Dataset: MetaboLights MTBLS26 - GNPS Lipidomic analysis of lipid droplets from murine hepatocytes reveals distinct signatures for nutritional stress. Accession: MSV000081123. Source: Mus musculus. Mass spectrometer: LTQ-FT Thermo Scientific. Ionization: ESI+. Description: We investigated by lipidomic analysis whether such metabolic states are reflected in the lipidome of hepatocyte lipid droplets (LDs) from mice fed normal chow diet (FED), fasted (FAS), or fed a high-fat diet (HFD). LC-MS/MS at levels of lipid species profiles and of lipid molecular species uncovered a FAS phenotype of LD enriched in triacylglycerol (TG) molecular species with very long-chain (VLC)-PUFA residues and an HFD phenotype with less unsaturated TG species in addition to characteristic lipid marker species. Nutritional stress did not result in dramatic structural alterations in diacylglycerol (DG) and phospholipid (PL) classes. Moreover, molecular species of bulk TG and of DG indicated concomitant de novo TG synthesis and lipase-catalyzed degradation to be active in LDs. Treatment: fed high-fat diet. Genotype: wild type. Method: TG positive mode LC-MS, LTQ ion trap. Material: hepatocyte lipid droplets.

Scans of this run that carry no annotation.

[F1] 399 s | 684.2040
281.098:39 341.066:302 355.043:129 411.241:32 428.918:999 666.274:34

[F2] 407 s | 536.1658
281.018:604 298.320:37 467.771:34 502.889:345 518.824:999

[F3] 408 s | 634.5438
337.273:33 339.411:94 390.364:40 396.273:30 427.273:43 453.357:150 498.046:78 498.954:91 521.947:70 526.770:87 551.779:81 565.737:276 566.406:65 580.818:35 599.589:269 616.913:268 617.521:999

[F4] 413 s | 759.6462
220.953:151 281.119:999 282.104:613 340.868:91 355.192:225 415.416:86 428.949:121 429.882:419 444.869:87 502.839:201 503.881:368 622.742:163 633.865:125 676.511:87 690.554:280 691.191:157 691.798:159 741.558:211

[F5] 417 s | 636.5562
291.695:43 339.370:424 363.127:38 365.399:220 392.856:39 397.408:32 500.715:75 567.607:53 568.802:188 572.779:59 590.949:45 601.594:999 618.417:41 619.487:660

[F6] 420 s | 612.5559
221.104:76 267.162:59 269.038:58 281.073:51 283.062:52 313.112:139 339.214:124 341.266:102 355.023:499 356.053:313 357.078:999 373.068:97 451.387:51 543.907:52 544.868:50 577.382:173 578.935:98 595.549:116

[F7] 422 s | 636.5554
198.139:141 262.316:42 337.173:109 339.328:379 365.330:162 491.198:66 500.913:52 517.230:52 554.767:43 567.537:140 568.528:111 573.402:42 583.595:37 589.909:58 600.690:45 601.565:999 618.920:198 619.575:727

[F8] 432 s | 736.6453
437.251:376 439.341:537 463.305:999 465.380:413 491.307:86 547.572:61 575.422:494 577.570:59 600.739:69 701.355:95 719.661:140

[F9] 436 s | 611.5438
221.143:67 267.026:73 268.000:63 281.116:106 282.079:44 338.334:49 354.989:679 356.081:999 371.958:54 576.607:80 593.445:44

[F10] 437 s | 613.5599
267.075:99 268.202:97 268.815:135 282.157:99 313.317:86 314.365:142 314.999:80 339.078:159 355.029:338 356.141:910 357.100:818 358.157:999 373.907:81 476.912:291 486.809:98 544.750:176 545.832:319 567.657:132

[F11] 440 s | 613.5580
221.989:78 224.284:75 267.997:118 269.102:73 283.135:65 313.302:159 342.291:130 355.093:466 356.135:663 357.028:965 358.117:999 437.440:59 476.999:184 544.884:393 545.942:152 578.395:316 595.931:119 596.575:135

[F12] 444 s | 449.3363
236.041:999 289.071:47 381.000:117 432.814:102

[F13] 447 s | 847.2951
547.500:228 549.521:400 551.607:290 573.375:793 575.525:999 577.551:74 601.641:395 603.503:66 618.867:58 703.502:76 710.783:64 778.741:328 811.813:128 829.656:592

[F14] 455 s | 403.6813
190.082:135 258.170:84 267.016:87 277.096:135 284.338:378 285.227:58 290.867:35 303.226:35 328.899:258 334.874:999 335.850:175 340.327:56 361.681:54 367.400:138 369.147:50 385.277:250 386.291:78

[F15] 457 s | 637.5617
273.776:171 340.411:170 341.226:115 342.227:85 346.963:132 392.455:58 410.909:56 442.497:98 492.049:98 522.676:112 568.859:807 569.743:213 579.136:95 584.766:132 590.504:230 602.340:999 617.053:137 620.485:453

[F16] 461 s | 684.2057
221.055:36 325.037:35 341.090:370 355.034:200 383.429:41 384.460:35 410.234:30 428.953:999 615.639:61 666.792:33

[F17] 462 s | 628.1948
155.034:73 341.157:207 353.231:64 354.044:84 355.109:999 356.361:140 383.172:154 438.374:64 452.682:76 453.192:161 467.418:210 468.280:153 491.771:82 497.684:70 501.866:82 527.692:68 559.740:218 581.797:134

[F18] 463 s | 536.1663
280.969:548 467.829:42 502.827:343 518.759:999

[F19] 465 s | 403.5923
175.046:42 190.002:121 226.896:122 266.951:287 267.997:63 275.098:42 276.920:193 278.133:41 320.778:50 329.267:133 334.966:999 335.927:171 347.142:48 357.064:121 357.997:89 383.142:40 385.337:446 386.196:252

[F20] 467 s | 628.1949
326.984:215 327.730:132 328.230:57 339.039:57 355.128:999 356.327:221 369.143:56 383.347:145 438.319:84 439.654:166 465.413:53 466.315:59 467.283:530 468.232:54 559.856:246 592.402:79 602.675:50 610.423:286

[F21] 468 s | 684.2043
221.142:45 281.123:40 340.935:286 355.095:231 384.318:38 412.449:35 428.928:999

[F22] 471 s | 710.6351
411.242:573 412.036:35 413.378:59 437.277:999 439.333:382 465.181:158 467.443:83 493.180:65 521.579:82 549.506:244 551.531:95 563.581:35 574.159:100 574.828:71 577.452:224 642.586:180 675.266:39 693.607:122

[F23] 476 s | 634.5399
219.091:33 337.365:227 497.997:96 498.855:231 525.628:141 548.591:58 565.707:261 599.556:395 617.497:999

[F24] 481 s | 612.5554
221.140:76 266.925:67 281.114:107 283.133:75 313.305:117 339.307:200 341.325:72 355.043:663 356.043:523 357.045:999 371.010:73 437.467:48 465.496:72 493.355:52 543.725:67 544.739:124 577.375:49 595.550:149

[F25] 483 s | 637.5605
337.232:146 340.230:99 341.364:47 355.091:42 365.419:353 461.364:46 462.818:55 466.418:105 500.945:999 510.674:104 568.884:735 592.818:42 602.493:663 618.952:194 620.348:816 632.273:76

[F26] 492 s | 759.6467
265.316:52 267.174:113 281.023:999 282.102:724 414.961:71 429.141:71 430.011:195 502.908:170 504.118:144 583.694:61 622.503:60 651.405:51 691.036:201 691.831:137 712.873:51 728.140:111

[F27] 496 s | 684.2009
206.857:40 221.136:62 341.039:377 355.055:180 383.292:65 428.927:999 547.752:85 615.677:50 666.085:32 666.758:65

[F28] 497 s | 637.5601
184.142:87 263.039:73 337.359:161 338.318:89 339.230:117 350.953:104 364.143:64 381.322:91 426.419:88 486.502:56 500.897:203 507.861:57 546.317:93 568.896:454 570.040:70 574.416:135 602.588:999 620.621:450

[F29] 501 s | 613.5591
270.186:99 282.277:71 313.279:63 339.365:54 340.326:120 355.058:145 356.062:260 357.047:695 358.090:999 423.135:73 466.310:46 476.756:98 486.897:67 496.964:47 544.690:192 578.563:113 580.005:62 596.406:103

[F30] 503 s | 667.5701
308.870:125 367.197:801 368.319:999 369.221:381 370.196:267 393.132:123 477.364:152 506.412:115 522.545:55 530.839:572 566.274:199 576.642:212 582.909:54 598.455:55 599.091:538 599.695:540 632.503:300 650.328:810

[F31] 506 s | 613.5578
266.276:81 269.149:129 313.367:68 314.329:161 340.200:135 342.287:105 355.003:365 356.101:803 357.086:999 358.036:794 372.912:160 450.272:79 452.392:114 462.950:56 486.710:95 544.725:380 578.625:135 596.186:210

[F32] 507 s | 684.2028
266.976:73 281.011:32 324.973:36 340.935:394 355.078:219 384.399:58 428.934:999 615.716:57

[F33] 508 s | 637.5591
175.219:88 294.948:104 364.138:109 370.455:40 412.273:40 418.957:73 422.861:109 499.585:138 500.809:673 510.777:151 511.769:142 513.909:39 526.682:92 568.886:520 569.820:215 591.859:79 602.499:861 620.432:999

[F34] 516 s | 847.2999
313.377:267 521.679:45 547.444:321 549.554:594 551.497:57 573.435:994 575.531:654 577.693:60 589.499:70 601.489:213 811.722:219 829.625:999

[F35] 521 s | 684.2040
221.137:36 267.004:83 281.007:52 325.155:38 341.110:397 354.900:230 383.340:52 384.306:35 410.223:51 428.976:999 494.337:41 615.868:35

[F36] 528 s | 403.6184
177.035:60 265.911:73 267.015:325 267.965:69 277.031:153 283.045:56 284.310:203 317.947:52 329.082:264 334.864:999 335.795:291 343.175:127 357.271:141 361.040:61 362.046:69 383.866:88 385.202:210 386.277:135

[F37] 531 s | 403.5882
155.050:41 190.134:40 216.857:100 233.224:97 259.139:90 266.955:358 329.093:87 334.907:999 335.915:170 340.132:41 344.773:55 356.773:63 357.368:139 357.874:61 358.859:85 385.210:146 385.865:48

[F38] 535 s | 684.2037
221.210:33 267.094:73 341.066:402 355.018:127 358.765:55 409.390:35 410.122:50 429.095:999 615.857:71

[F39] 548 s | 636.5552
329.308:30 337.245:156 339.328:189 365.238:96 367.406:34 471.003:52 508.568:56 568.765:256 590.593:52 601.476:999 618.310:30 619.520:575

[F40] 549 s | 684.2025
267.173:31 341.027:323 354.934:193 383.349:67 428.954:999

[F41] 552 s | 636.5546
337.239:106 339.216:314 365.261:219 381.126:49 475.503:31 491.674:56 500.017:83 500.866:77 567.733:165 568.544:69 569.092:50 601.518:731 619.289:999

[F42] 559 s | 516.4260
243.047:261 268.727:48 277.314:71 327.372:254 355.321:77 359.091:42 379.775:100 415.136:461 430.776:144 447.763:613 448.974:247 450.000:43 469.984:204 471.081:170 481.465:999 498.176:148 498.788:664 499.307:212

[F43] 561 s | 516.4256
201.131:140 243.180:183 245.272:206 302.841:293 327.162:419 379.813:205 380.685:316 388.779:143 400.350:281 414.491:135 415.187:521 447.780:862 448.870:823 453.051:182 471.168:476 481.357:999 498.374:208 499.021:258

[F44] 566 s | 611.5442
221.098:112 222.122:40 266.995:72 267.921:48 281.166:44 282.023:44 313.374:36 354.994:860 356.010:999 371.033:44 372.067:111 474.808:58 542.789:46 576.388:102 577.787:38 594.008:65

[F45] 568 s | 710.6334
411.371:405 437.325:999 439.376:436 465.418:123 521.551:72 549.417:162 551.719:47 566.241:31 577.502:339 624.624:49 641.786:143 642.852:68 646.951:35 649.770:37 693.061:134 693.631:142

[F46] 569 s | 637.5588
221.229:69 340.046:57 371.143:201 389.182:31 433.711:235 446.909:35 461.498:72 476.322:110 500.910:174 501.727:43 568.675:839 569.822:244 577.050:108 590.857:101 602.526:999 616.818:32 620.416:760 629.172:172

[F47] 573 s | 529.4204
200.777:41 335.052:45 340.184:152 350.953:53 361.144:56 379.132:47 385.315:39 392.953:398 412.775:105 425.233:44 444.818:72 460.822:710 461.913:125 471.446:80 482.886:132 494.395:999 511.585:227 512.413:36

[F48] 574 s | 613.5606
223.098:62 268.092:51 281.101:89 339.407:46 340.383:84 342.313:103 355.007:340 356.029:679 357.023:593 357.994:999 371.925:91 373.002:73 476.730:139 544.785:576 566.766:102 578.409:146 595.647:173 596.661:148

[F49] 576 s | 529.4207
229.249:181 315.870:67 337.691:55 340.338:188 392.880:205 394.226:43 402.939:217 403.955:67 460.766:999 462.039:66 466.144:57 476.167:128 483.043:198 485.313:59 493.971:499 494.475:604 510.048:45 512.138:45

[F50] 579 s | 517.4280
302.963:56 337.312:65 381.070:450 390.774:49 435.139:42 448.841:999 449.695:125 482.325:219 499.455:62 500.174:95

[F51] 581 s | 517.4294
227.144:124 231.001:168 281.234:80 320.130:77 376.853:119 380.783:635 384.318:66 425.275:125 431.729:181 448.374:417 448.887:999 449.918:138 459.409:73 461.231:125 470.925:204 471.871:93 482.281:175 499.403:86

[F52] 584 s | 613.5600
268.203:124 282.110:155 314.316:106 339.176:109 340.202:141 342.375:119 355.047:296 356.075:656 357.051:999 358.029:748 476.859:248 493.498:73 544.560:447 545.140:255 566.924:77 578.555:130 595.753:195 596.378:85

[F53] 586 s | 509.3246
132.955:66 176.043:55 226.862:52 313.048:51 372.831:320 380.857:90 419.047:52 437.364:37 440.845:999 462.954:60 491.350:170 492.458:112

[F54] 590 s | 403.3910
155.049:41 163.008:98 175.222:50 190.078:199 202.085:71 259.229:41 266.017:93 266.887:310 293.045:54 320.855:60 328.659:156 329.231:53 334.864:999 345.223:33 373.283:72 385.297:338 386.229:35

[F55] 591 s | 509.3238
179.140:63 193.196:115 227.088:99 240.853:60 295.987:111 389.143:59 426.722:110 433.232:59 440.793:999 462.912:83 488.716:134 491.304:141 500.315:68

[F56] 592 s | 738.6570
438.441:72 439.375:736 465.293:999 467.336:210 493.366:80 549.571:86 576.594:35 577.580:451 582.747:39 669.676:67 670.976:56 703.054:45 721.484:84

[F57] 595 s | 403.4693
163.145:30 190.048:72 266.979:194 277.002:74 284.321:66 334.807:999 335.770:34 357.093:37 367.074:40 383.085:69 384.813:58 385.363:159 385.984:127

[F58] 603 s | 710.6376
411.341:530 423.138:45 437.351:999 439.312:389 465.398:234 467.509:107 472.501:31 493.440:53 528.600:32 549.541:177 551.536:58 557.859:32 573.697:190 577.576:325 642.903:214 665.235:41 693.471:78

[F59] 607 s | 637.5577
230.963:61 279.042:59 339.401:57 381.318:48 493.147:61 500.856:544 502.038:65 529.595:58 554.867:48 568.272:195 568.780:300 569.714:314 570.220:55 590.921:110 593.404:64 602.607:999 620.405:335

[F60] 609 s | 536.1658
221.098:45 281.009:662 298.817:68 502.804:417 518.755:999 519.312:85
